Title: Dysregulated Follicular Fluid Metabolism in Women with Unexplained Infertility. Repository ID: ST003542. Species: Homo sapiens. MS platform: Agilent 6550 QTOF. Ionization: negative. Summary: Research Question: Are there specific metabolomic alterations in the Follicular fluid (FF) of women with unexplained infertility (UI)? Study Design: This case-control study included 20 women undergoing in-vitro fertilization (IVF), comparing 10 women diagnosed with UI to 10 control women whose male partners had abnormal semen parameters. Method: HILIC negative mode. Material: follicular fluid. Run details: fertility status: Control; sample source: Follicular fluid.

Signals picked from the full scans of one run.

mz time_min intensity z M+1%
144.988 9.67 4.8e2 - -
407.280 9.69 6.4e2 - -
220.985 9.70 4.9e2 - -
162.015 9.72 6.0e2 - -
224.992 9.72 5.6e2 - -
181.837 9.72 5.3e2 - -
193.086 9.72 4.4e2 - -
113.989 9.72 4.3e2 - -
154.992 9.78 6.1e2 - -
268.986 9.82 5.1e2 - -
308.997 9.83 5.5e2 - -
167.835 9.85 4.3e2 - -
241.010 9.85 4.0e2 - -
223.840 9.87 8.4e2 - -
186.998 9.87 7.9e2 - -
170.986 9.87 6.8e2 - -
644.248 9.87 3.2e2 - -
283.264 9.88 5.9e2 - -
198.979 9.90 4.1e2 - -
258.818 9.92 4.2e2 - -
257.073 9.92 3.8e2 - -
162.019 9.93 7.5e2 - -
247.000 9.97 6.0e2 - -
158.975 9.97 5.6e2 - -
190.995 9.97 5.3e2 - -
115.002 9.97 3.3e2 - -
255.079 10.01 6.7e2 - -
197.004 10.01 3.1e2 - -
259.004 10.03 4.6e2 - -
268.999 10.03 4.1e2 - -
217.809 10.03 3.5e2 - -
230.985 10.04 7.6e2 - -
146.989 10.04 5.6e2 - -
643.245 10.04 5.3e2 - -
302.988 10.04 4.2e2 - -
176.042 10.04 3.7e2 - -
136.891 10.08 5.9e2 - -
128.998 10.08 4.1e2 - -
158.979 10.10 7.9e2 - -
280.984 10.10 7.0e2 - -
232.983 10.10 5.2e2 - -
248.966 10.10 3.9e2 - -
371.906 10.10 2.6e2 - -
244.987 10.12 6.7e2 - -
236.994 10.13 7.6e2 - -
276.993 10.13 5.8e2 - -
220.845 10.13 5.0e2 - -
335.038 10.13 4.8e2 - -
373.010 10.13 3.9e2 - -
186.997 10.21 6.9e2 - -
341.001 10.21 4.9e2 - -
130.050 10.21 4.9e2 - -
190.999 10.23 6.2e2 - -
282.997 10.23 4.7e2 - -
132.996 10.24 7.3e2 - -
214.994 10.24 5.3e2 - -
137.026 10.26 4.8e2 - -
194.990 10.30 8.7e2 - -
154.991 10.30 8.2e2 - -
133.013 10.30 8.0e2 - -
266.102 10.30 3.3e2 - -
284.999 10.32 6.3e2 - -
162.017 10.32 6.1e2 - -
240.989 10.32 4.8e2 - -
265.110 10.32 4.7e2 - -
127.050 10.33 5.9e2 - -
136.891 10.33 5.5e2 - -
241.010 10.33 5.1e2 - -
146.061 10.37 4.0e2 - -
335.040 10.37 3.4e2 - -
184.873 10.41 5.8e2 - -
176.042 10.41 5.7e2 - -
128.009 10.41 5.2e2 - -
258.819 10.41 4.4e2 - -
194.083 10.41 4.3e2 - -
256.822 10.41 4.1e2 - -
193.087 10.43 4.2e2 - -
170.988 10.45 8.2e2 - -
236.989 10.45 6.5e2 - -
269.002 10.45 3.7e2 - -
241.145 10.45 3.2e2 - -
232.987 10.46 6.6e2 - -
281.003 10.46 4.5e2 - -
144.045 10.50 8.0e2 - -
323.013 10.50 6.8e2 - -
381.014 10.50 3.2e2 - -
166.833 10.51 9.2e2 - -
175.828 10.51 8.6e2 - -
155.862 10.51 8.0e2 - -
220.808 10.51 6.0e2 - -
293.177 10.51 4.0e2 - -
115.919 10.51 3.7e2 - -
314.880 10.51 3.7e2 - -
285.037 10.51 3.5e2 - -
228.993 10.53 8.1e2 - -
186.999 10.53 7.8e2 - -
214.996 10.53 6.0e2 - -
273.016 10.53 3.5e2 - -
178.994 10.57 6.8e2 - -
222.842 10.57 5.4e2 - -
139.002 10.57 3.6e2 - -
313.008 10.57 2.6e2 - -
118.029 10.61 1.1e3 - -
146.988 10.61 6.6e2 - -
261.088 10.61 5.0e2 - -
128.036 10.61 4.8e2 - -
240.989 10.61 4.3e2 - -
621.305 10.61 2.8e2 - -
176.040 10.63 8.4e2 - -
171.019 10.63 4.7e2 - -
317.000 10.63 3.5e2 - -
163.839 10.64 6.2e2 - -
248.973 10.64 5.2e2 - -
645.241 10.64 4.2e2 - -
223.839 10.66 8.8e2 - -
152.996 10.66 8.3e2 - -
190.996 10.66 8.2e2 - -
248.997 10.66 8.0e2 - -
111.008 10.66 6.2e2 - -
188.998 10.66 4.8e2 - -
179.840 10.66 4.1e2 - -
353.003 10.66 3.0e2 - -
228.990 10.68 8.9e2 - -
138.859 10.68 7.3e2 - -
176.999 10.68 6.7e2 - -
262.995 10.68 6.4e2 - -
335.038 10.68 4.5e2 - -
229.009 10.68 4.2e2 - -
353.025 10.68 4.0e2 - -
336.993 10.68 4.0e2 - -
157.862 10.69 4.5e2 - -
183.028 10.69 3.6e2 - -
368.998 10.69 3.2e2 - -
142.992 10.71 1.1e3 - -
158.979 10.71 6.7e2 - -
214.998 10.71 5.9e2 - -
305.025 10.71 4.5e2 - -
127.039 10.71 3.2e2 - -
349.004 10.71 3.0e2 - -
312.880 10.71 2.8e2 - -
217.849 10.73 5.8e2 - -
351.007 10.73 4.7e2 - -
184.873 10.77 5.6e2 - -
314.991 10.77 3.7e2 - -
224.996 10.81 9.8e2 - -
129.018 10.81 8.9e2 - -
178.823 10.81 4.9e2 - -
132.994 10.82 1.1e3 - -
249.059 10.82 1.1e3 - -
212.995 10.82 7.3e2 - -
284.993 10.82 5.4e2 - -
283.264 10.82 5.1e2 - -
285.041 10.82 4.5e2 - -
146.026 10.82 3.4e2 - -
185.003 10.82 3.0e2 - -
137.002 10.82 2.9e2 - -
620.300 10.84 6.9e2 - -
218.808 10.84 5.7e2 - -
153.019 10.84 4.6e2 - -
253.107 10.86 1.1e3 - -
246.999 10.86 8.7e2 - -
326.029 10.86 6.4e2 - -
212.999 10.86 6.3e2 - -
217.810 10.86 4.7e2 - -
337.030 10.86 3.4e2 - -
170.989 10.87 1.0e3 - -
294.983 10.87 6.8e2 - -
113.023 10.87 6.5e2 - -
127.003 10.87 6.2e2 - -
196.998 10.87 5.7e2 - -
221.119 10.87 3.9e2 - -
283.000 10.89 6.2e2 - -
137.024 10.89 5.8e2 - -
145.060 10.89 5.7e2 - -
115.002 10.89 5.3e2 - -
216.809 10.89 5.2e2 - -
277.083 10.89 3.4e2 - -
275.824 10.89 3.3e2 - -
161.006 10.89 3.2e2 - -
323.010 10.91 7.8e2 - -
252.991 10.91 5.6e2 - -
176.013 10.91 4.9e2 - -
123.008 10.92 6.4e2 - -
274.994 10.92 6.0e2 - -
193.088 10.92 4.0e2 - -
355.018 10.96 6.1e2 - -
153.020 10.96 5.7e2 - -
220.844 10.96 5.2e2 - -
644.244 10.96 5.2e2 - -
286.993 10.96 4.6e2 - -
512.300 10.96 4.2e2 - -
139.002 10.96 4.0e2 - -
351.128 10.96 3.8e2 - -
190.998 11.00 9.5e2 - -
222.999 11.00 6.9e2 - -
280.986 11.00 6.0e2 - -
391.284 11.00 5.3e2 - -
330.982 11.00 4.8e2 - -
302.990 11.00 4.2e2 - -
193.034 11.04 9.5e2 - -
255.159 11.04 4.8e2 - -
135.044 11.04 4.7e2 - -
263.014 11.04 4.4e2 - -
254.046 11.04 3.0e2 - -
291.008 11.06 1.1e3 - -
176.044 11.06 8.1e2 - -
253.105 11.06 5.9e2 - -
252.994 11.06 5.7e2 - -
333.016 11.06 4.8e2 - -
241.010 11.06 4.1e2 - -
247.040 11.07 1.1e3 - -
200.998 11.07 5.7e2 - -
218.807 11.07 5.3e2 - -
158.982 11.07 5.1e2 - -
339.008 11.07 4.8e2 - -
258.820 11.07 4.1e2 - -
202.994 11.09 6.4e2 - -
262.993 11.09 5.8e2 - -
127.000 11.09 5.6e2 - -
103.919 11.09 3.2e2 - -
373.008 11.11 6.2e2 - -
109.029 11.11 4.7e2 - -
261.812 11.11 3.6e2 - -
177.040 11.12 5.5e2 - -
366.992 11.12 3.0e2 - -
198.998 11.16 1.0e3 - -
208.982 11.16 6.5e2 - -
240.990 11.16 5.7e2 - -
300.992 11.20 7.3e2 - -
289.006 11.20 6.2e2 - -
222.842 11.20 5.7e2 - -
158.979 11.20 4.9e2 - -
285.038 11.20 4.9e2 - -
145.010 11.20 4.4e2 - -
224.803 11.20 3.4e2 - -
306.999 11.24 7.2e2 - -
319.000 11.24 6.8e2 - -
238.995 11.24 4.8e2 - -
201.016 11.24 4.5e2 - -
258.817 11.24 4.3e2 - -
193.036 11.25 1.1e3 - -
196.987 11.25 6.5e2 - -
115.001 11.25 5.5e2 - -
211.000 11.25 5.0e2 - -
334.988 11.25 4.4e2 - -
228.992 11.27 9.7e2 - -
284.999 11.27 6.7e2 - -
274.997 11.27 6.4e2 - -
222.999 11.27 6.3e2 - -
185.118 11.27 6.2e2 - -
183.030 11.29 7.3e2 - -
315.010 11.29 6.4e2 - -
250.991 11.29 6.3e2 - -
170.017 11.29 6.2e2 - -
355.013 11.29 4.9e2 - -
293.176 11.29 3.6e2 - -
538.317 11.29 3.0e2 - -
178.992 11.30 9.5e2 - -
223.833 11.30 7.0e2 - -
298.993 11.30 4.9e2 - -
190.014 11.30 4.4e2 - -
335.037 11.32 6.6e2 - -
333.009 11.32 5.0e2 - -
260.020 11.32 4.8e2 - -
365.001 11.32 4.0e2 - -
181.838 11.32 3.1e2 - -
248.988 11.36 8.9e2 - -
321.016 11.36 7.7e2 - -
207.002 11.36 7.0e2 - -
317.099 11.36 4.8e2 - -
337.030 11.36 3.6e2 - -
101.024 11.36 2.2e2 - -
289.011 11.40 1.0e3 - -
261.812 11.40 4.4e2 - -
271.019 11.40 3.8e2 - -
208.986 11.42 1.0e3 - -
209.082 11.42 8.7e2 - -
284.996 11.42 7.1e2 - -
282.994 11.42 6.0e2 - -
371.016 11.42 5.4e2 - -
373.011 11.44 8.0e2 - -
165.000 11.44 6.5e2 - -
260.024 11.44 5.9e2 - -
202.991 11.44 5.3e2 - -
254.047 11.44 4.5e2 - -
351.127 11.44 4.3e2 - -
345.207 11.44 4.1e2 - -
253.824 11.44 3.8e2 - -
127.040 11.47 5.5e2 - -
178.820 11.47 4.1e2 - -
217.850 11.47 3.8e2 - -
272.997 11.49 5.7e2 - -
256.822 11.49 4.3e2 - -
310.996 11.49 3.7e2 - -
326.030 11.50 9.8e2 - -
177.020 11.50 9.1e2 - -
283.260 11.50 6.3e2 - -
179.840 11.50 4.6e2 - -
643.242 11.52 1.1e3 - -
252.994 11.52 7.3e2 - -
128.009 11.52 7.2e2 - -
114.019 11.52 5.3e2 - -
348.996 11.52 5.1e2 - -
178.815 11.52 4.0e2 - -
218.809 11.52 3.6e2 - -
190.996 11.57 1.1e3 - -
249.038 11.57 7.8e2 - -
323.007 11.57 7.0e2 - -
303.049 11.57 6.7e2 - -
324.995 11.57 5.8e2 - -
135.006 11.57 3.0e2 - -
371.906 11.61 4.1e2 - -
341.003 11.63 1.1e3 - -
308.097 11.63 9.8e2 - -
166.993 11.63 9.6e2 - -
325.180 11.63 7.0e2 - -
333.003 11.63 6.2e2 - -
115.003 11.63 6.0e2 - -
237.092 11.63 5.8e2 - -
282.041 11.63 5.8e2 - -
123.007 11.63 4.6e2 - -
399.001 11.63 3.6e2 - -
588.332 11.63 3.1e2 - -
323.017 11.67 9.7e2 - -
127.002 11.67 5.2e2 - -
220.806 11.67 4.2e2 - -
187.135 11.67 3.6e2 - -
274.994 11.68 7.1e2 - -
183.030 11.68 6.9e2 - -
176.044 11.68 6.8e2 - -
326.989 11.70 9.0e2 - -
113.024 11.70 7.5e2 - -
233.003 11.70 6.9e2 - -
161.839 11.70 6.2e2 - -
273.001 11.70 5.4e2 - -
187.941 11.70 3.3e2 - -
257.178 11.70 3.1e2 - -
266.989 11.72 8.0e2 - -
486.307 11.72 7.4e2 - -
260.996 11.72 6.1e2 - -
315.006 11.75 8.5e2 - -
167.979 11.75 7.9e2 - -
234.988 11.75 7.9e2 - -
347.005 11.75 4.6e2 - -
384.996 11.75 2.9e2 - -
564.330 11.79 9.5e2 - -
200.805 11.79 7.7e2 - -
157.862 11.79 6.3e2 - -
137.024 11.79 5.6e2 - -
170.015 11.79 5.0e2 - -
271.017 11.79 4.2e2 - -
435.083 11.79 2.7e2 - -
198.804 11.81 1.1e3 - -
283.001 11.81 8.1e2 - -
358.990 11.81 6.2e2 - -
286.993 11.81 5.6e2 - -
239.009 11.81 5.2e2 - -
223.019 11.81 4.0e2 - -
268.988 11.85 1.0e3 - -
166.992 11.85 9.6e2 - -
218.994 11.85 8.2e2 - -
249.038 11.85 7.3e2 - -
166.832 11.85 6.6e2 - -
181.837 11.85 4.5e2 - -
187.132 11.85 3.5e2 - -
351.128 11.85 3.2e2 - -
231.932 11.85 3.1e2 - -
142.050 11.85 3.1e2 - -
212.996 11.90 1.1e3 - -
285.040 11.90 8.7e2 - -
324.992 11.90 4.8e2 - -
244.116 11.90 4.5e2 - -
122.025 11.90 3.7e2 - -
197.001 11.91 7.5e2 - -
284.995 11.91 6.9e2 - -
317.100 11.91 3.7e2 - -
351.004 11.95 9.7e2 - -
228.990 11.95 8.4e2 - -
256.996 11.95 8.0e2 - -
431.318 11.95 4.4e2 - -
386.982 11.95 3.3e2 - -
588.331 11.95 3.0e2 - -
268.993 11.99 7.6e2 - -
283.261 11.99 7.2e2 - -
289.009 11.99 7.1e2 - -
315.002 11.99 6.5e2 - -
156.866 11.99 4.6e2 - -
500.324 11.99 4.2e2 - -
565.333 11.99 3.3e2 - -
431.017 11.99 2.8e2 - -
265.147 12.01 1.1e3 - -
137.026 12.01 8.4e2 - -
339.010 12.01 6.3e2 - -
221.129 12.02 6.2e2 - -
433.069 12.02 4.2e2 - -
532.300 12.02 4.1e2 - -
248.997 12.05 1.1e3 - -
368.995 12.05 6.5e2 - -
127.004 12.05 5.9e2 - -
307.192 12.05 5.6e2 - -
